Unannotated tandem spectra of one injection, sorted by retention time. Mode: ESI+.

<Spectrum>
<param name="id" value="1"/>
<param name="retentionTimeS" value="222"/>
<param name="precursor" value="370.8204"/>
<mz>356.9056 355.1309 354.9540 353.1053 350.9928 349.9439 349.0717 348.7927 347.9475 347.7168 346.8592 344.0089 341.0719 333.0859 327.1613 325.9596 310.9427 309.0474 307.1352 305.0225 283.1781 281.9419 280.1338 265.0735 263.2404 241.0841 133.1629 129.0697</mz>
<intensity>21 32 52 22 34 24 23 25 50 23 18 19 22 19 100 17 33 20 25 23 17 25 25 24 19 37 34 18</intensity>
</Spectrum>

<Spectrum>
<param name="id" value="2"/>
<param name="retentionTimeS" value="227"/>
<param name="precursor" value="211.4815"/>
<mz>207.8325 194.0218 193.0276 192.8338 183.1161 180.9639 171.0222 169.1590 153.0531 151.9592</mz>
<intensity>26 84 64 55 100 25 53 70 47 47</intensity>
</Spectrum>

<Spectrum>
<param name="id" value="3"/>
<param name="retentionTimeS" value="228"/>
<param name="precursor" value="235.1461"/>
<mz>232.0222 219.0837 217.0743 216.1156 215.2712 211.9594 207.9896 206.8971 204.8418 203.9377 199.0531 194.2094 193.2373 193.0740 191.0224 189.9840 189.0720 187.9594 176.9902 176.0591 175.0815 164.8658 146.9281 136.0961 133.0275 114.0913 113.1531 105.0119</mz>
<intensity>3 3 44 3 4 2 2 7 9 10 6 6 12 50 5 17 30 5 3 100 20 4 7 7 3 83 72 8</intensity>
</Spectrum>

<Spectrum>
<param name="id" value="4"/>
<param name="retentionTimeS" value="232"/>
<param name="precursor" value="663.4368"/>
<mz>653.2970 647.3995 646.9465 646.1743 645.4659 645.1492 643.7843 639.2806 638.9264 638.2101 631.9860 618.1330 616.7682 608.4264 608.2427 607.7637 607.3126 602.1101 597.9171 552.2640 551.8324 551.2629 530.2719 497.2739 496.1664 495.2660 472.2405 308.0530</mz>
<intensity>4 5 3 4 3 5 3 3 9 3 4 4 3 6 30 3 100 5 4 30 3 55 4 4 3 16 3 3</intensity>
</Spectrum>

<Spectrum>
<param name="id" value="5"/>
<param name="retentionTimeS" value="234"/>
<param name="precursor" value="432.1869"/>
<mz>430.4155 430.2763 423.8065 416.1679 415.1901 414.0879 413.2066 412.2726 405.0472 404.4986 403.7009 398.1509 397.0836 391.8529 387.0932 385.2015 372.0519 361.0889 328.1761 327.1614 318.8756 310.0564 309.0857 304.0847 301.1581 299.9078 285.9285 253.9280</mz>
<intensity>7 24 4 19 100 6 9 9 4 4 3 7 5 3 7 8 3 3 3 3 3 3 4 3 3 3 3 3</intensity>
</Spectrum>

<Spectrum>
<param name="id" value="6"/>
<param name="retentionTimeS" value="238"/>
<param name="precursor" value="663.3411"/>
<mz>652.6480 647.2773 647.0531 644.0970 631.9944 631.3165 630.8940 617.8165 616.2355 614.8662 614.0215 609.3345 608.2623 607.2753 600.0924 599.4807 598.8951 561.6096 552.4620 552.2111 551.2444 496.2582 495.2230 488.7368 423.8672 421.0219 334.0743 317.9599</mz>
<intensity>2 5 4 3 2 4 2 2 3 3 3 2 24 100 3 2 3 3 4 24 49 7 9 3 2 2 3 2</intensity>
</Spectrum>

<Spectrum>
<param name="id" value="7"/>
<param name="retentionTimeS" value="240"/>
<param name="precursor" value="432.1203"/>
<mz>430.2987 421.9864 420.3995 419.7413 416.1741 415.1527 414.1078 413.3504 412.8947 412.2974 405.7799 405.0841 404.7726 403.0105 396.0294 388.0153 387.1431 386.0746 385.1080 377.2364 373.9287 372.9697 348.1521 328.0580 320.8655 288.9593 221.0431 199.1300</mz>
<intensity>28 11 8 10 22 100 19 15 16 29 7 14 9 7 7 12 10 11 14 10 9 22 7 10 7 10 10 10</intensity>
</Spectrum>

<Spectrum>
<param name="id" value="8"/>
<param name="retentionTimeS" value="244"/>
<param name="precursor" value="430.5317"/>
<mz>428.3138 426.2843 415.2716 414.1795 413.0934 412.2292 399.2707 398.2469 394.2876 359.2492 268.0950 267.1115 251.1737 249.1248 235.1747 234.1197 221.1600 218.2011 209.0976 207.0869 195.1224 193.0931 183.1401 181.1672 169.0785 165.0056 145.0761 143.0127</mz>
<intensity>15 23 19 11 11 89 33 100 20 15 29 97 16 18 12 73 15 11 13 27 12 26 18 13 13 16 15 12</intensity>
</Spectrum>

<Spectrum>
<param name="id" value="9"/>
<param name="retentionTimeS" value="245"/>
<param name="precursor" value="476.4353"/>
<mz>470.2731 467.1113 461.2221 460.2597 459.2179 458.1096 454.4207 444.5233 442.0880 440.8750 438.4615 430.7600 430.0536 429.8648 429.0626 427.9597 419.1215 418.9338 415.1677 413.1563 383.9609 361.9286 357.0825 320.9216 299.3380 253.9121 229.0325 148.8974</mz>
<intensity>3 3 4 20 100 11 5 3 4 3 4 3 4 3 5 2 2 3 5 4 3 2 2 3 3 4 5 4</intensity>
</Spectrum>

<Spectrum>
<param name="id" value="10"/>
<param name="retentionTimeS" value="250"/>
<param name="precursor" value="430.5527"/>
<mz>415.2077 414.1198 413.3080 412.2961 412.0737 410.9712 404.0087 402.0645 400.8676 399.3475 398.2287 396.8618 385.1900 384.0789 368.1901 359.9613 350.8674 350.3657 338.1779 334.1664 323.9705 313.2411 310.1124 299.9350 267.1262 235.1283 194.9453 143.1001</mz>
<intensity>38 38 92 80 100 48 26 58 34 31 65 29 26 82 36 30 27 33 37 41 36 30 73 27 40 33 40 32</intensity>
</Spectrum>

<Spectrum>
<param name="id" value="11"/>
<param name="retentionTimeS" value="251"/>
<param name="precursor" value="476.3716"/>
<mz>460.2983 460.1631 459.9514 459.2052 458.2627 457.1014 455.3582 451.9084 448.7249 447.0731 440.9129 437.0779 432.0992 431.1617 429.9766 428.9896 421.1156 415.1269 414.0016 413.1088 366.0005 338.0045 334.1157 309.9612 230.8777 218.9257 211.9593 203.0219</mz>
<intensity>9 24 20 100 28 11 12 9 12 20 15 8 28 12 14 18 7 7 15 11 7 10 10 7 12 8 8 9</intensity>
</Spectrum>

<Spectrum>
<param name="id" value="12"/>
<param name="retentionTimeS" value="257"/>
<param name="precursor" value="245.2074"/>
<mz>229.1002 227.1172 226.0910 219.0536 217.2453 217.0207 209.0836 205.0522 203.9148 199.1298 197.9278 186.2389 185.1107 177.0533 174.1218 172.0528 171.1758 167.1300 166.8967 160.9825 156.1780 146.8177 143.0303 132.8681 132.0756 131.0248 120.0870 114.0844</mz>
<intensity>7 37 11 23 5 44 4 4 15 38 6 6 37 5 10 5 13 6 16 11 8 9 15 9 17 21 100 11</intensity>
</Spectrum>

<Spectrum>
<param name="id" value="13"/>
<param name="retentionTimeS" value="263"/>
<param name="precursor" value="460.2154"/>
<mz>450.2587 444.2263 444.0195 443.1852 442.2068 441.2598 441.0327 432.1718 430.0139 425.8456 425.1479 420.7719 419.0590 418.0564 417.1756 416.2226 415.2062 414.1576 412.9207 371.0880 360.0133 337.9952 329.0242 327.0719 309.1254 263.0813 205.0512 177.0415</mz>
<intensity>8 9 10 100 18 6 17 10 5 5 13 6 7 4 5 25 44 7 7 9 5 5 5 5 7 4 8 7</intensity>
</Spectrum>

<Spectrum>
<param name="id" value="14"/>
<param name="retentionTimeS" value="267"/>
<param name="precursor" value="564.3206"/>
<mz>553.8356 549.2506 548.2954 547.2457 545.9521 545.2820 545.0397 536.9913 534.1550 533.8488 533.1511 520.0128 517.8475 517.0032 504.6617 501.0546 484.3337 482.8042 461.9290 447.0734 435.2800 416.2105 365.3117 358.1662 322.2824 321.1991 254.2718 209.2221</mz>
<intensity>9 11 100 100 12 12 17 9 8 15 8 12 8 13 13 8 15 9 8 12 52 9 13 8 19 8 9 15</intensity>
</Spectrum>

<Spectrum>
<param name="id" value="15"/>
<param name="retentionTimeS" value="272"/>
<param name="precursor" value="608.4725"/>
<mz>597.9008 594.3730 593.2256 592.1719 591.2460 590.8257 589.8748 589.1013 584.8807 584.5320 584.3017 583.8705 581.3472 580.9216 577.2411 576.6689 568.0945 562.0441 561.4468 547.2961 546.0200 508.0033 507.5866 474.1469 473.0670 442.3232 386.9996 195.0530</mz>
<intensity>13 7 11 28 100 13 16 8 10 7 6 8 7 6 11 6 8 10 7 12 10 6 6 6 6 8 6 6</intensity>
</Spectrum>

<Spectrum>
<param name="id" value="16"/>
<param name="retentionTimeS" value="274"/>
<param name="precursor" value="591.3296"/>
<mz>581.3655 575.1880 574.2977 573.1830 572.9055 572.1706 569.7288 567.3030 565.7095 560.9845 556.0831 549.0266 548.2719 547.1733 546.9591 546.0288 545.6349 543.9839 542.0160 540.0854 533.9901 523.4759 514.1150 428.2568 391.7750 358.9398 334.0867 209.8972</mz>
<intensity>43 41 34 100 33 64 39 34 44 34 51 58 36 42 38 65 44 68 42 46 36 32 39 35 51 40 54 48</intensity>
</Spectrum>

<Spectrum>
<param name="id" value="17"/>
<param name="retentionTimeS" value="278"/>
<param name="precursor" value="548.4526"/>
<mz>533.3522 532.1434 531.1968 530.5806 530.2372 530.0308 529.1188 514.0547 513.1594 512.1381 505.2309 504.2187 503.2079 502.7726 501.2155 487.2193 459.1555 443.0887 425.1867 415.2159 371.1616 353.0536 327.2317 265.1250 249.0509 221.2141 205.0690 177.0546</mz>
<intensity>3 26 100 4 3 4 3 3 13 3 4 24 64 3 7 3 4 3 3 5 3 5 3 7 7 3 16 7</intensity>
</Spectrum>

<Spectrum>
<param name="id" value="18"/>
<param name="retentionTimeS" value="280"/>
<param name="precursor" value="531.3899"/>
<mz>519.9706 517.6880 515.7104 515.1903 513.1687 512.9445 512.4712 512.1133 511.2370 504.1756 503.2399 502.8235 485.8699 484.8025 477.6509 473.1973 472.2271 470.6531 470.0696 469.0287 467.9672 461.9242 444.9606 402.0219 265.0345 260.0846 205.1071 177.0676</mz>
<intensity>16 19 19 56 25 23 22 26 16 47 100 22 17 15 20 19 44 17 31 17 28 17 16 17 22 16 19 16</intensity>
</Spectrum>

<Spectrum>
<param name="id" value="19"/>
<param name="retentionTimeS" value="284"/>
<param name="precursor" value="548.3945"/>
<mz>533.1213 532.1960 531.9280 531.1488 530.6601 530.1215 529.6575 529.1591 528.8004 525.6866 524.7340 524.1097 517.2214 516.8656 513.9982 513.0276 507.1467 504.2383 503.2552 489.8680 487.0949 473.0606 471.9077 466.2566 459.2349 458.1318 407.2411 307.9135</mz>
<intensity>16 36 35 100 15 48 15 39 17 9 17 15 9 11 18 18 10 32 77 12 15 14 13 11 11 11 10 13</intensity>
</Spectrum>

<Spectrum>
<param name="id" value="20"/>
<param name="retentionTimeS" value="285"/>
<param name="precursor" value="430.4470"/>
<mz>421.1373 415.1750 414.2444 413.1559 412.8438 412.3524 412.0921 411.1530 403.7197 403.3488 403.0325 402.6837 387.9472 386.0168 385.0375 383.0182 374.2819 371.1876 358.3970 357.3692 338.1087 332.0352 327.9532 314.9548 310.0826 280.0844 255.0818 234.1071</mz>
<intensity>26 24 48 65 24 100 82 32 28 25 23 33 24 80 49 43 52 33 36 45 24 28 25 46 58 28 24 28</intensity>
</Spectrum>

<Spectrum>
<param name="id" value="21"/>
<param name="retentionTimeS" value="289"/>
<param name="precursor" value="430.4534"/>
<mz>415.2248 414.2086 413.8357 413.3113 413.0599 412.8573 412.2987 411.3227 409.1728 401.9867 398.2586 397.8661 396.8070 391.3478 385.2922 384.0929 377.0222 368.9254 360.4000 349.0460 346.0773 339.1973 310.0944 298.0865 211.1578 180.1317 154.9282 126.0605</mz>
<intensity>11 14 6 25 16 13 100 11 6 7 48 6 7 6 6 5 5 9 6 6 5 8 20 6 5 5 7 5</intensity>
</Spectrum>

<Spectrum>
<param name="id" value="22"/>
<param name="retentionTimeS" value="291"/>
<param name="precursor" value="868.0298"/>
<mz>866.4084 851.7784 851.4165 850.7672 850.4590 724.2840 723.3621 722.3673 704.3331 621.9153 414.2549</mz>
<intensity>12 1 53 2 100 2 4 8 3 1 3</intensity>
</Spectrum>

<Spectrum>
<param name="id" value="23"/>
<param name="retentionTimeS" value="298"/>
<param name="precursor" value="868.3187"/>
<mz>866.4213 865.3716 852.4243 851.4349 850.7448 850.4265 849.3815 848.6788 847.9470 834.1168 831.3313 824.0214 822.8014 821.6454 820.3723 819.9587 805.8227 804.8337 723.5018 723.3109 722.3312 721.3824 720.3992 705.3741 704.3294 657.7128 611.1165 415.2513</mz>
<intensity>37 3 20 57 2 100 1 2 2 2 2 1 2 1 2 2 2 2 2 3 5 2 2 2 3 1 1 1</intensity>
</Spectrum>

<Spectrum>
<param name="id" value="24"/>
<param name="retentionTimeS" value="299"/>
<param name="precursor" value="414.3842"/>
<mz>412.2050 406.1804 399.2766 398.2552 397.1882 396.3145 395.1548 394.1817 391.3642 385.0453 368.1292 359.2330 358.2362 356.0670 355.1848 344.2495 343.2348 339.3295 315.2623 301.1448 277.2686 253.9744 253.1743 220.1551 212.0994 197.0072 181.0103 159.1091</mz>
<intensity>41 11 31 46 33 100 30 27 7 10 7 10 26 7 11 11 52 8 7 14 7 7 15 8 10 8 9 17</intensity>
</Spectrum>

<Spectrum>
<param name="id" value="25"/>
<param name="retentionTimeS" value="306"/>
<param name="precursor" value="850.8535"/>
<mz>848.6810 840.7078 831.7269 827.7044 712.9904 706.3999 705.3770 704.3898 688.3189 639.8981 397.2954 396.3286</mz>
<intensity>4 8 4 4 4 62 100 53 7 4 25 28</intensity>
</Spectrum>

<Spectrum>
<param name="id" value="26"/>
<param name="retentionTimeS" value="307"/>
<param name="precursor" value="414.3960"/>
<mz>399.2649 398.2320 398.0145 397.2324 397.0447 396.2762 395.8891 395.0655 392.8603 386.0264 381.0492 379.9156 372.0182 368.1046 358.3418 343.2024 327.1841 318.0844 310.1454 302.1392 296.9905 284.0037 265.1302 251.2403 223.0932 209.1991 197.1469 170.9431</mz>
<intensity>24 23 21 35 69 100 31 24 19 17 22 22 18 39 37 19 24 21 29 23 22 20 28 18 27 23 24 24</intensity>
</Spectrum>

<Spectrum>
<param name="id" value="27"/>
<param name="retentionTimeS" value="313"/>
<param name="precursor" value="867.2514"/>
<mz>865.5347 864.6136 850.4598 848.5333 723.3450 722.3472 721.3582 720.3593 415.3268 414.2798 413.4630 413.2716 412.2673 396.2888 380.1459</mz>
<intensity>6 9 24 3 36 100 36 27 5 36 3 6 6 4 4</intensity>
</Spectrum>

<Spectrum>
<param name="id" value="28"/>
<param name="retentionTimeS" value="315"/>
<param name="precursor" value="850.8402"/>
<mz>848.5053 848.2752 832.4578 832.0355 831.6434 831.2267 830.8442 828.0240 821.1783 817.4658 814.1708 812.9967 804.5989 802.7378 796.7405 776.4410 771.6810 764.2813 706.3462 705.3649 704.2961 688.2441 686.3037 681.6786 653.9288 560.4935 396.3027 385.1162</mz>
<intensity>33 69 39 50 21 30 25 26 23 32 20 21 43 59 21 33 20 22 100 39 52 24 19 39 26 18 20 18</intensity>
</Spectrum>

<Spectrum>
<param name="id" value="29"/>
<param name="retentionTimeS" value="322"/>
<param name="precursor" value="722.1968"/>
<mz>720.3817 706.1909 705.3018 704.2713 702.9482 699.1155 691.9385 674.0792 672.9922 628.5226 578.2867 577.2947 576.3114 575.2803 416.3179 415.2957 414.2909 412.3656 400.2108 399.3791 398.3957 397.3968 397.2570 396.3346 394.2589 382.3799 380.3192 378.2763</mz>
<intensity>100 3 7 7 1 2 1 3 2 1 12 39 65 2 2 17 35 2 2 3 1 1 3 4 2 2 1 2</intensity>
</Spectrum>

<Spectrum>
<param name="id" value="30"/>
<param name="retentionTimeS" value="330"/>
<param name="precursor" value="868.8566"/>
<mz>868.8456 866.9098 866.4877 862.4187 859.5219 852.4380 851.7461 851.4349 850.4678 848.5928 848.2643 725.3216 724.3889 723.3887 722.4108 720.4008 705.3755 702.3135 426.3739 416.3734 415.3232 414.3417 413.3588 399.3617 396.2503 381.3591 380.3005 378.3313</mz>
<intensity>1 3 100 2 1 9 2 21 48 2 1 2 23 11 15 3 2 3 1 5 3 7 2 1 3 5 8 3</intensity>
</Spectrum>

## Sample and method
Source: Fungi
Instrument: amaZon X
Study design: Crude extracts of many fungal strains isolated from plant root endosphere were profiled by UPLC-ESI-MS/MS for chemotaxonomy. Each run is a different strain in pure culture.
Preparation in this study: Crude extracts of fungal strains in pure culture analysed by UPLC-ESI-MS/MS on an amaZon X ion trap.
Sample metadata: setting: root endosphere isolate; method: UPLC-ESI-MS/MS, amaZon X; material: crude extract of pure fungal culture
Title: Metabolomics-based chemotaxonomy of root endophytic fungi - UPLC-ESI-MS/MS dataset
